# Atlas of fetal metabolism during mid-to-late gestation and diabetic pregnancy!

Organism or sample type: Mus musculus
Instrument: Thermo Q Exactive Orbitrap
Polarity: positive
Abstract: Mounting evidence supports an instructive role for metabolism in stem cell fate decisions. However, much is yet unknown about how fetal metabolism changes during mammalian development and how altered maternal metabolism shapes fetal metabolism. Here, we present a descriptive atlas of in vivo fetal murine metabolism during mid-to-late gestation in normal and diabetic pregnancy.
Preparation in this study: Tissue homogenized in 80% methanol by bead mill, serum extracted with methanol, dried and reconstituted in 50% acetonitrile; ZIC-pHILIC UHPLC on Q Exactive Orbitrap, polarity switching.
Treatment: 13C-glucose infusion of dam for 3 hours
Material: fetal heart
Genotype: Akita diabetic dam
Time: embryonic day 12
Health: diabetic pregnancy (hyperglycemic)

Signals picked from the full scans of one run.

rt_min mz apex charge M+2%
4.30 369.346 3.4e4 - -
4.30 368.207 3.3e4 - -
4.30 252.048 2.1e4 - -
4.30 194.097 1.6e4 - -
4.35 174.076 2.1e5 1 -
4.35 130.050 1.8e5 - -
4.35 159.027 1.5e5 - -
4.35 268.174 1.4e5 - -
4.35 412.233 1.1e5 1 -
4.35 132.095 1.0e5 - -
4.35 132.060 8.8e4 - -
4.35 129.102 7.3e4 - -
4.35 175.001 5.4e4 - -
4.35 236.072 4.9e4 - -
4.35 384.066 3.0e4 - -
4.35 231.107 2.5e4 - -
4.35 438.195 2.1e4 - -
4.35 224.113 1.9e4 - -
4.35 356.153 1.9e4 - -
4.35 141.113 1.8e4 - -
4.35 370.114 1.6e4 - -
4.41 132.142 1.3e5 - -
4.41 168.076 1.3e5 - -
4.41 298.185 1.3e5 1 -
4.41 204.110 1.2e5 - -
4.41 132.106 9.7e4 - -
4.41 222.107 7.2e4 - -
4.41 217.068 5.9e4 - -
4.41 132.108 4.8e4 - -
4.41 161.092 4.3e4 - -
4.41 85.028 4.2e4 - -
4.41 132.094 3.2e4 - -
4.41 176.065 2.8e4 - -
4.41 409.067 2.4e4 - -
4.41 244.089 1.9e4 - -
4.41 372.148 1.8e4 - -
4.47 132.086 2.0e5 - -
4.47 219.097 1.7e5 1 26
4.47 132.117 1.7e5 - -
4.47 132.096 1.5e5 - -
4.47 212.175 8.3e4 - -
4.47 200.237 7.9e4 1 -
4.47 205.119 7.3e4 - -
4.47 241.079 5.3e4 - -
4.47 192.065 5.3e4 - -
4.47 134.108 4.3e4 - -
4.47 350.143 3.5e4 - -
4.47 411.237 3.3e4 - -
4.47 164.082 2.5e4 - -
4.47 387.085 2.4e4 - -
4.47 120.102 2.4e4 - -
4.47 307.092 2.2e4 - -
4.47 197.980 2.1e4 - -
4.47 242.082 1.8e4 - -
4.47 307.150 1.7e4 - -
4.47 144.082 1.6e4 - -
4.47 198.123 1.5e4 - -
4.52 197.113 2.1e5 - -
4.52 76.076 1.1e5 - -
4.52 240.108 9.3e4 - -
4.52 198.087 6.8e4 - -
4.52 231.073 6.7e4 - -
4.52 420.178 3.5e4 - -
4.52 256.096 2.2e4 - -
4.52 530.140 2.1e4 - -
4.52 204.078 1.6e4 - -
4.52 131.053 1.6e4 - -
4.52 293.054 1.5e4 - -
4.52 132.078 1.4e4 - -
4.52 226.106 1.3e4 - -
4.57 204.093 1.7e5 - -
4.57 200.175 1.2e5 - -
4.57 205.120 1.1e5 - -
4.57 146.081 8.6e4 - -
4.57 102.066 5.2e4 - -
4.57 126.077 4.2e4 - -
4.57 204.147 4.0e4 - -
4.57 190.082 3.8e4 - -
4.57 173.128 3.4e4 - -
4.57 177.086 3.0e4 - -
4.57 618.389 2.3e4 - -
4.57 115.087 2.3e4 - -
4.57 152.070 2.2e4 - -
4.57 432.178 1.9e4 - -
4.57 99.055 1.5e4 - -
4.63 342.310 1.9e5 - -
4.63 370.232 1.8e5 1 -
4.63 187.107 1.6e5 1 -
4.63 118.098 1.4e5 - -
4.63 164.091 8.4e4 - -
4.63 133.099 7.5e4 - -
4.63 413.372 7.1e4 - -
4.63 319.053 6.2e4 - -
4.63 146.165 5.3e4 - -
4.63 514.310 4.4e4 - -
4.63 216.086 3.7e4 - -
4.63 107.967 3.4e4 - -
4.63 350.191 2.7e4 - -
4.63 206.139 2.7e4 - -
4.63 122.069 2.2e4 - -
4.63 444.269 2.0e4 - -
4.63 190.117 1.7e4 - -
4.63 84.081 1.5e4 - -
4.68 676.207 2.3e5 1 -
4.68 186.112 1.4e5 1 13
4.68 204.200 1.3e5 1 10
4.68 747.269 1.2e5 1 15
4.68 204.047 9.1e4 - -
4.68 132.121 7.5e4 - -
4.68 112.087 6.7e4 - -
4.68 145.049 5.5e4 - -
4.68 132.123 5.0e4 - -
4.68 117.139 4.2e4 - -
4.68 312.110 3.4e4 - -
4.68 132.110 3.0e4 - -
4.68 132.089 2.6e4 - -
4.68 262.128 2.6e4 - -
4.73 204.112 2.2e5 - -
4.73 118.053 1.9e5 - -
4.73 132.118 1.8e5 - -
4.73 280.138 9.9e4 - -
4.73 85.028 8.2e4 - -
4.73 205.094 7.9e4 - -
4.73 127.123 6.3e4 - -
4.73 204.098 4.6e4 - -
4.73 259.103 4.5e4 - -
4.73 491.252 3.1e4 - -
4.73 118.050 2.8e4 - -
4.73 171.137 2.1e4 - -
4.73 320.180 1.9e4 - -
4.73 674.211 1.7e4 - -
4.73 191.163 1.4e4 - -
4.78 193.094 1.6e5 - -
4.78 445.163 1.2e5 - -
4.78 217.117 1.1e5 1 -
4.78 118.077 1.1e5 - -
4.78 150.053 9.8e4 - -
4.78 392.147 9.4e4 - -
4.78 150.036 9.0e4 - -
4.78 118.079 7.5e4 - -
4.78 204.161 7.4e4 - -
4.78 118.075 7.2e4 - -
4.78 140.034 6.2e4 - -
4.78 204.142 6.2e4 - -
4.78 204.104 6.0e4 - -
4.78 204.107 5.6e4 - -
4.78 343.314 4.8e4 - -
4.78 132.112 4.0e4 - -
4.78 319.114 3.6e4 - -
4.78 414.128 3.4e4 - -
4.78 159.076 2.9e4 - -
4.78 414.375 2.3e4 - -
4.78 192.024 2.0e4 - -
4.78 206.066 1.9e4 - -
4.84 104.053 1.9e5 - -
4.84 189.086 1.9e5 1 -
4.84 118.068 1.9e5 - -
4.84 119.083 1.8e5 - -
4.84 186.160 1.5e5 - -
4.84 118.081 1.4e5 - -
4.84 204.086 9.4e4 - -
4.84 151.057 9.4e4 - -
4.84 209.068 8.5e4 - -
4.84 204.082 8.3e4 - -
4.84 235.164 6.6e4 - -
4.84 132.081 6.1e4 - -
4.84 286.096 5.9e4 - -
4.84 135.027 4.9e4 - -
4.84 102.055 4.8e4 - -
4.84 132.091 4.0e4 - -
4.84 286.158 4.0e4 - -
4.84 211.068 3.8e4 - -
4.84 388.188 3.6e4 - -
4.84 156.101 2.5e4 - -
4.84 184.060 2.5e4 - -
4.84 321.200 2.1e4 - -
4.84 127.061 2.0e4 - -
4.84 478.183 2.0e4 - -
4.84 274.175 2.0e4 - -
4.84 232.117 1.2e4 - -
4.89 227.078 1.3e5 - -
4.89 150.079 1.3e5 - -
4.89 150.039 1.0e5 - -
4.89 150.051 8.2e4 - -
4.89 765.225 7.9e4 1 -
4.89 291.069 7.5e4 - -
4.89 201.195 5.6e4 - -
4.89 155.045 5.3e4 - -
4.89 151.055 4.7e4 - -
4.89 176.139 4.6e4 - -
4.89 150.049 3.6e4 - -
4.89 150.046 3.5e4 - -
4.89 191.102 3.0e4 - -
4.89 307.042 2.8e4 - -
4.89 186.076 2.7e4 - -
4.89 514.267 2.6e4 - -
4.89 215.163 1.9e4 - -
4.89 153.068 1.8e4 - -
4.95 118.092 1.5e5 - -
4.95 150.008 7.3e4 - -
4.95 456.102 4.5e4 - -
4.95 166.097 2.8e4 - -
4.95 227.063 2.6e4 - -
4.95 263.159 2.4e4 - -
5.00 269.087 1.6e5 1 -
5.00 118.095 1.3e5 - -
5.00 119.016 1.0e5 - -
5.00 150.077 1.0e5 - -
5.00 136.042 8.3e4 - -
5.00 150.010 7.2e4 - -
5.00 382.199 6.8e4 - -
5.00 212.012 6.4e4 - -
5.00 473.176 4.4e4 - -
5.00 150.071 3.3e4 - -
5.00 206.094 3.1e4 - -
5.00 551.181 2.6e4 - -
5.00 512.097 2.5e4 - -
5.00 129.066 2.5e4 - -
5.00 288.191 2.3e4 - -
5.05 114.055 2.2e5 - -
5.05 146.060 1.1e5 - -
5.05 838.201 1.0e5 1 -
5.05 230.149 6.7e4 - -
5.05 543.233 4.2e4 - -
5.05 141.029 4.2e4 - -
5.05 410.122 3.1e4 - -
5.05 170.060 2.7e4 - -
5.05 428.079 2.6e4 - -
5.05 236.112 2.2e4 - -
5.05 224.127 1.9e4 - -
5.10 154.072 9.5e4 - -
5.10 201.040 9.2e4 - -
5.10 328.204 6.5e4 - -
5.10 144.080 6.1e4 - -
5.10 194.048 5.9e4 - -
5.10 436.116 3.9e4 - -
5.10 159.091 3.8e4 - -
5.10 667.085 3.4e4 - -
5.10 614.178 3.1e4 - -
5.10 205.064 2.9e4 - -
5.10 212.069 2.6e4 - -
5.10 185.055 2.5e4 - -
5.10 248.112 2.4e4 - -
5.10 759.569 2.4e4 - -
5.10 201.029 2.2e4 - -
5.16 201.081 1.1e5 - -
5.16 261.084 1.0e5 - -
5.16 200.974 8.4e4 - -
5.16 157.060 8.2e4 - -
5.16 134.100 8.1e4 - -
5.16 134.133 7.8e4 - -
5.16 336.086 7.6e4 - -
5.16 82.989 7.0e4 - -
5.16 176.128 6.5e4 - -
5.16 184.071 5.5e4 - -
5.16 312.094 4.6e4 - -
5.16 661.076 4.1e4 - -
5.16 134.075 4.0e4 - -
5.16 118.065 4.0e4 - -
5.16 845.141 3.1e4 - -
5.16 406.180 3.1e4 - -
5.16 251.196 3.0e4 - -
5.16 461.033 2.9e4 - -
5.16 861.112 2.4e4 - -
5.16 483.117 2.4e4 - -
5.16 238.107 2.3e4 - -
5.16 174.148 2.3e4 - -
5.16 167.045 2.1e4 - -
5.16 505.325 2.1e4 - -
5.21 201.020 2.0e5 - -
5.21 119.070 1.7e5 - -
5.21 160.060 1.7e5 1 -
5.21 212.105 1.7e5 - -
5.21 201.063 1.4e5 - -
5.21 213.094 1.3e5 - -
5.21 212.131 1.2e5 - -
5.21 423.181 1.2e5 1 -
5.21 634.165 9.2e4 1 -
5.21 631.108 8.8e4 - -
5.21 261.143 8.1e4 - -
5.21 212.115 7.0e4 - -
5.21 212.074 6.9e4 - -
5.21 212.108 5.9e4 - -
5.21 246.109 5.8e4 - -
5.21 532.190 5.6e4 - -
5.21 201.070 5.2e4 - -
5.21 512.164 5.1e4 - -
5.21 408.085 4.4e4 - -
5.21 98.097 4.2e4 - -
5.21 308.090 4.1e4 - -
5.21 418.162 4.0e4 - -
5.21 310.148 3.7e4 - -
5.21 618.180 3.6e4 - -
5.21 639.088 3.6e4 - -
5.21 653.090 3.3e4 - -
5.21 215.102 2.8e4 - -
5.21 227.113 2.7e4 - -
5.21 83.049 2.7e4 - -
5.21 193.133 2.5e4 - -
5.21 134.128 2.4e4 - -
5.21 734.565 1.8e4 - -
5.26 412.138 1.9e5 1 -
5.26 409.081 1.6e5 1 -
5.26 279.029 1.4e5 - -
5.26 231.097 1.3e5 1 11
5.26 439.052 1.2e5 - -
5.26 431.063 1.1e5 - -
5.26 501.055 8.4e4 - -
5.26 165.031 7.8e4 - -
5.26 101.060 7.7e4 - -
5.26 162.112 6.8e4 - -
5.26 450.095 5.5e4 - -
5.26 320.109 5.4e4 - -
5.26 134.159 5.0e4 - -
5.26 244.074 4.9e4 - -
5.26 147.076 4.9e4 - -
5.26 134.122 4.9e4 - -
5.26 443.052 4.8e4 - -
5.26 483.045 4.6e4 - -
5.26 439.182 4.2e4 - -
5.26 839.130 4.2e4 - -
5.26 295.128 4.1e4 - -
5.26 342.201 3.4e4 - -
5.26 645.207 3.3e4 - -
5.26 183.041 2.8e4 - -
5.26 274.104 2.8e4 - -
5.26 264.060 2.8e4 - -
5.26 196.080 2.8e4 - -
5.26 642.150 2.8e4 - -
5.26 71.049 2.3e4 - -
5.26 630.111 2.2e4 - -
5.26 439.209 2.1e4 - -
5.31 116.107 2.2e5 - -
5.31 212.063 1.6e5 - -
5.31 213.123 1.4e5 1 -
5.31 215.094 1.0e5 - -
5.31 200.978 9.6e4 - -
5.31 656.147 7.3e4 - -
5.31 276.195 4.7e4 - -
5.31 201.015 3.8e4 - -
5.31 504.159 3.5e4 - -
5.31 266.122 3.5e4 - -
5.31 382.091 3.4e4 - -
5.31 201.011 3.4e4 - -
5.31 199.063 2.9e4 - -
5.31 814.222 2.8e4 - -
5.31 244.117 2.7e4 - -
5.31 322.051 2.6e4 - -
5.31 266.087 2.1e4 - -
5.31 376.341 2.0e4 - -
5.31 317.153 1.9e4 - -
5.36 212.084 2.2e5 - -
5.36 212.111 1.1e5 - -
5.36 134.101 9.1e4 - -
5.36 258.119 9.1e4 - -
5.36 632.113 4.0e4 - -
5.36 212.116 3.9e4 - -
5.36 201.091 3.3e4 - -
5.36 158.165 3.2e4 - -
5.36 178.107 3.2e4 - -
5.36 271.128 3.1e4 - -
5.36 380.190 2.9e4 - -
5.36 117.102 2.8e4 - -
5.36 134.138 2.7e4 - -
5.36 111.021 2.5e4 - -
5.36 173.080 2.1e4 - -
5.36 281.112 2.1e4 - -
5.36 150.112 1.9e4 - -
5.36 206.066 1.8e4 - -
5.36 135.066 1.6e4 - -
5.36 421.129 1.5e4 - -
5.41 212.059 2.0e5 - -
5.41 175.071 1.9e5 1 -
5.41 210.043 1.6e5 - -
5.41 445.059 1.4e5 - -
5.41 282.082 1.3e5 - -
5.41 518.174 1.1e5 - -
5.41 212.176 9.4e4 - -
5.41 278.123 6.2e4 - -
5.41 212.136 5.6e4 - -
5.41 222.096 5.5e4 - -
5.41 134.123 4.6e4 - -
5.41 526.160 4.1e4 - -
5.41 327.007 3.7e4 - -
5.41 238.127 3.7e4 - -
5.41 432.068 3.5e4 - -
5.41 515.202 3.0e4 - -
5.41 135.114 2.8e4 - -
5.41 238.074 2.5e4 - -
5.41 867.126 2.4e4 - -
5.41 215.138 2.2e4 - -
5.41 104.072 2.1e4 - -
5.41 127.050 2.0e4 - -
5.41 578.176 1.9e4 - -
5.41 257.168 1.8e4 - -
5.47 212.126 1.8e5 - -
5.47 118.072 1.4e5 - -
5.47 529.217 1.3e5 - -
5.47 396.107 1.0e5 - -
5.47 118.082 8.6e4 - -
